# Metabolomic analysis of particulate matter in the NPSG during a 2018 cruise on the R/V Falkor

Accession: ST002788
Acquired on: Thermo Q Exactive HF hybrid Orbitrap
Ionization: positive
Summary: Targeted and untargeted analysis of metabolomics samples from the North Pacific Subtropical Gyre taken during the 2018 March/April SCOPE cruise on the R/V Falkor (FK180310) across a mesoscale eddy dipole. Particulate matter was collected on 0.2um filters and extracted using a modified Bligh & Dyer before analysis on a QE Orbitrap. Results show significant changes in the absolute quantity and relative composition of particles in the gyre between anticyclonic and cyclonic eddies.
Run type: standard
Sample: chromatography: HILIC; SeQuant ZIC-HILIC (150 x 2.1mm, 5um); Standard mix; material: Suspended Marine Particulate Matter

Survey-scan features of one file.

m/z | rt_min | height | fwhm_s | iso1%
122.547 | 16.55 | 3.6e4 | 7 | -
172.097 | 16.57 | 3.7e4 | 38 | -
119.126 | 16.57 | 3.7e4 | 57 | -
289.984 | 16.58 | 3.5e4 | 59 | -
115.123 | 16.58 | 3.5e4 | 11 | -
126.103 | 16.58 | 3.4e4 | 9 | -
231.983 | 16.60 | 1.7e5 | 294 | -
201.039 | 16.61 | 1.4e5 | 338 | -
202.180 | 16.61 | 3.7e4 | 50 | -
122.689 | 16.61 | 3.7e4 | 52 | -
253.965 | 16.61 | 3.5e4 | 14 | -
157.122 | 16.61 | 3.5e4 | 34 | -
603.893 | 16.61 | 3.5e4 | 6 | -
252.144 | 16.61 | 3.5e4 | 21 | -
258.134 | 16.61 | 3.3e4 | 22 | -
167.154 | 16.63 | 5.5e4 | 301 | -
91.030 | 16.63 | 4.2e4 | 81 | -
209.154 | 16.64 | 4.8e4 | 130 | -
165.127 | 16.64 | 3.5e4 | 116 | -
197.995 | 16.66 | 6.4e4 | 253 | -
95.050 | 16.70 | 1.0e5 | 18 | -
196.961 | 16.70 | 4.2e4 | 14 | -
163.112 | 16.70 | 3.9e4 | 179 | -
71.030 | 16.70 | 3.5e4 | 5 | -
143.003 | 16.75 | 4.1e4 | 16 | -
137.060 | 16.75 | 3.9e4 | 30 | -
205.144 | 16.78 | 5.7e4 | 360 | -
98.069 | 16.78 | 3.7e4 | 26 | -
100.040 | 16.78 | 3.5e4 | 14 | -
199.133 | 16.79 | 4.4e4 | 65 | -
187.144 | 16.79 | 3.5e4 | 13 | -
84.081 | 16.81 | 6.3e4 | 30 | -
145.028 | 16.81 | 3.6e4 | 13 | -
95.049 | 16.83 | 1.1e5 | 6 | -
246.134 | 16.83 | 3.6e4 | 10 | -
145.108 | 16.83 | 3.6e4 | 25 | -
285.030 | 16.83 | 3.5e4 | 14 | -
177.091 | 16.83 | 3.4e4 | 26 | -
147.113 | 16.84 | 1.7e5 | 23 | -
95.546 | 16.84 | 5.8e4 | 50 | -
146.081 | 16.84 | 3.5e4 | 18 | -
278.212 | 16.84 | 3.4e4 | 18 | -
126.035 | 16.86 | 5.6e4 | 196 | -
151.035 | 16.86 | 4.6e4 | 345 | -
314.997 | 16.87 | 1.6e5 | 346 | -
154.948 | 16.87 | 3.9e4 | 17 | -
314.001 | 16.89 | 1.7e5 | 337 | -
501.914 | 16.89 | 7.7e4 | 240 | -
352.980 | 16.90 | 7.3e4 | 282 | -
329.964 | 16.90 | 4.3e4 | 299 | -
151.097 | 16.90 | 4.1e4 | 27 | -
143.067 | 16.90 | 3.8e4 | 100 | -
105.066 | 16.90 | 3.7e4 | 47 | -
106.038 | 16.90 | 3.4e4 | 24 | -
172.097 | 16.90 | 3.3e4 | 105 | -
647.883 | 16.92 | 4.1e4 | 100 | -
500.949 | 16.92 | 3.9e4 | 32 | -
128.082 | 16.92 | 3.8e4 | 23 | -
353.981 | 16.92 | 3.7e4 | 42 | -
242.020 | 16.93 | 7.2e4 | 266 | -
99.041 | 16.93 | 4.7e4 | 375 | -
115.095 | 16.93 | 4.7e4 | 311 | -
414.980 | 16.95 | 6.6e4 | 228 | -
122.968 | 16.95 | 5.7e4 | 52 | -
163.133 | 16.95 | 4.6e4 | 21 | -
123.111 | 16.95 | 4.2e4 | 15 | -
649.883 | 16.95 | 3.7e4 | 30 | -
603.893 | 16.95 | 3.6e4 | 14 | -
137.984 | 16.96 | 3.4e4 | 22 | -
542.940 | 16.96 | 3.3e4 | 20 | -
249.185 | 16.99 | 3.9e4 | 45 | -
171.959 | 16.99 | 3.6e4 | 13 | -
499.952 | 16.99 | 3.5e4 | 23 | -
240.022 | 17.01 | 2.2e5 | 302 | -
195.974 | 17.01 | 4.9e4 | 172 | -
502.915 | 17.01 | 4.5e4 | 89 | -
84.064 | 17.01 | 4.4e4 | 91 | -
227.267 | 17.01 | 3.4e4 | 60 | -
328.978 | 17.01 | 3.4e4 | 92 | -
240.998 | 17.02 | 9.6e4 | 137 | -
233.981 | 17.02 | 5.6e4 | 59 | -
128.107 | 17.02 | 4.4e4 | 36 | -
244.191 | 17.02 | 4.0e4 | 99 | -
243.016 | 17.02 | 3.9e4 | 75 | -
173.117 | 17.02 | 3.3e4 | 44 | -
200.042 | 17.04 | 1.3e5 | 125 | -
396.970 | 17.04 | 8.4e4 | 300 | -
245.138 | 17.04 | 4.0e4 | 72 | -
222.170 | 17.04 | 3.4e4 | 27 | -
498.950 | 17.05 | 5.4e4 | 86 | -
302.160 | 17.05 | 4.1e4 | 5 | -
279.001 | 17.07 | 3.9e4 | 29 | -
185.026 | 17.08 | 7.0e4 | 225 | -
496.917 | 17.08 | 4.0e4 | 16 | -
232.984 | 17.10 | 4.7e4 | 272 | -
64.016 | 17.10 | 4.3e4 | 95 | -
253.965 | 17.10 | 4.0e4 | 23 | -
163.033 | 17.10 | 4.0e4 | 62 | -
315.999 | 17.11 | 3.3e4 | 21 | -
122.547 | 17.16 | 4.0e4 | 25 | -
207.018 | 17.17 | 4.0e4 | 26 | -
376.233 | 17.17 | 4.0e4 | 26 | -
285.170 | 17.19 | 4.2e4 | 130 | -
117.989 | 17.19 | 4.0e4 | 19 | -
83.050 | 17.19 | 3.5e4 | 30 | -
118.986 | 17.20 | 4.6e4 | 232 | -
136.996 | 17.22 | 3.7e4 | 9 | -
129.066 | 17.24 | 3.7e4 | 26 | -
199.133 | 17.25 | 4.2e4 | 145 | -
112.087 | 17.25 | 3.4e4 | 23 | -
71.030 | 17.27 | 3.6e4 | 24 | -
122.689 | 17.27 | 3.4e4 | 11 | -
127.112 | 17.28 | 4.9e4 | 106 | -
167.143 | 17.30 | 3.5e4 | 19 | -
192.954 | 17.31 | 3.3e4 | 5 | -
98.069 | 17.33 | 4.2e4 | 22 | -
95.050 | 17.34 | 1.0e5 | 41 | -
285.030 | 17.34 | 3.7e4 | 18 | -
123.117 | 17.36 | 1.1e5 | 242 | -
130.098 | 17.36 | 3.7e4 | 26 | -
151.087 | 17.37 | 4.4e4 | 148 | -
258.134 | 17.39 | 3.7e4 | 23 | -
211.109 | 17.39 | 3.6e4 | 18 | -
165.064 | 17.40 | 5.9e4 | 57 | -
171.959 | 17.40 | 4.1e4 | 36 | -
220.118 | 17.40 | 3.8e4 | 10 | -
131.081 | 17.40 | 3.3e4 | 6 | -
503.912 | 17.42 | 5.0e4 | 258 | -
169.134 | 17.42 | 4.1e4 | 62 | -
238.115 | 17.42 | 3.8e4 | 18 | -
241.155 | 17.42 | 3.7e4 | 37 | -
647.883 | 17.43 | 3.6e4 | 8 | -
105.066 | 17.43 | 3.6e4 | 48 | -
649.883 | 17.45 | 3.3e4 | 11 | -
137.056 | 17.46 | 4.0e4 | 228 | -
145.028 | 17.48 | 3.9e4 | 66 | -
168.102 | 17.48 | 3.7e4 | 64 | -
152.107 | 17.49 | 3.5e4 | 36 | -
146.081 | 17.49 | 3.5e4 | 13 | -
228.123 | 17.49 | 3.3e4 | 26 | -
140.997 | 17.52 | 6.8e4 | 209 | -
496.917 | 17.52 | 3.3e4 | 8 | -
163.133 | 17.54 | 3.3e4 | 80 | -
122.968 | 17.56 | 5.1e4 | 48 | -
113.096 | 17.57 | 3.7e4 | 182 | -
157.122 | 17.60 | 3.3e4 | 36 | -
249.185 | 17.62 | 4.4e4 | 109 | -
376.233 | 17.62 | 3.9e4 | 47 | -
132.066 | 17.62 | 3.7e4 | 22 | -
196.961 | 17.62 | 3.7e4 | 56 | -
115.123 | 17.62 | 3.3e4 | 76 | -
95.049 | 17.63 | 9.6e4 | 4 | -
123.111 | 17.63 | 4.3e4 | 16 | -
137.060 | 17.63 | 4.3e4 | 100 | -
191.957 | 17.63 | 3.8e4 | 16 | -
147.117 | 17.63 | 3.4e4 | 17 | -
60.064 | 17.65 | 4.3e4 | 123 | -
144.031 | 17.66 | 3.9e4 | 28 | -
95.050 | 17.68 | 1.0e5 | 11 | -
140.082 | 17.68 | 5.8e4 | 69 | -
267.977 | 17.68 | 3.4e4 | 15 | -
100.040 | 17.69 | 4.6e4 | 31 | -
185.154 | 17.69 | 4.0e4 | 83 | -
117.102 | 17.71 | 3.6e4 | 17 | -
161.013 | 17.71 | 3.4e4 | 57 | -
143.040 | 17.72 | 3.4e4 | 10 | -
454.961 | 17.74 | 3.7e4 | 27 | -
84.064 | 17.74 | 3.5e4 | 24 | -
276.181 | 17.75 | 4.8e4 | 80 | -
96.081 | 17.75 | 4.5e4 | 153 | -
207.018 | 17.75 | 3.4e4 | 40 | -
167.071 | 17.77 | 4.7e4 | 79 | -
73.077 | 17.77 | 4.5e4 | 56 | -
167.050 | 17.77 | 3.5e4 | 10 | -
143.107 | 17.78 | 4.6e4 | 248 | -
92.071 | 17.78 | 3.7e4 | 35 | -
112.087 | 17.80 | 4.0e4 | 37 | -
364.233 | 17.80 | 3.9e4 | 44 | -
123.111 | 17.80 | 3.6e4 | 13 | -
309.041 | 17.81 | 5.0e4 | 90 | -
273.133 | 17.86 | 3.5e4 | 30 | -
100.040 | 17.87 | 3.7e4 | 25 | -
350.217 | 17.89 | 3.8e4 | 91 | -
252.144 | 17.89 | 3.6e4 | 18 | -
278.212 | 17.91 | 3.4e4 | 44 | -
73.065 | 17.94 | 3.7e4 | 164 | -
245.139 | 17.95 | 4.1e4 | 7 | -
95.050 | 17.97 | 1.1e5 | 10 | -
397.971 | 17.98 | 5.3e4 | 255 | -
136.996 | 17.98 | 4.6e4 | 133 | -
220.118 | 17.98 | 3.8e4 | 21 | -
649.883 | 17.98 | 3.8e4 | 10 | -
647.884 | 17.98 | 3.7e4 | 22 | -
398.968 | 17.98 | 3.5e4 | 27 | -
172.153 | 17.98 | 3.4e4 | 39 | -
129.066 | 17.98 | 3.3e4 | 35 | -
143.067 | 18.00 | 3.7e4 | 40 | -
84.064 | 18.01 | 4.1e4 | 45 | -
95.050 | 18.04 | 1.1e5 | 5 | -
102.029 | 18.04 | 4.6e4 | 26 | -
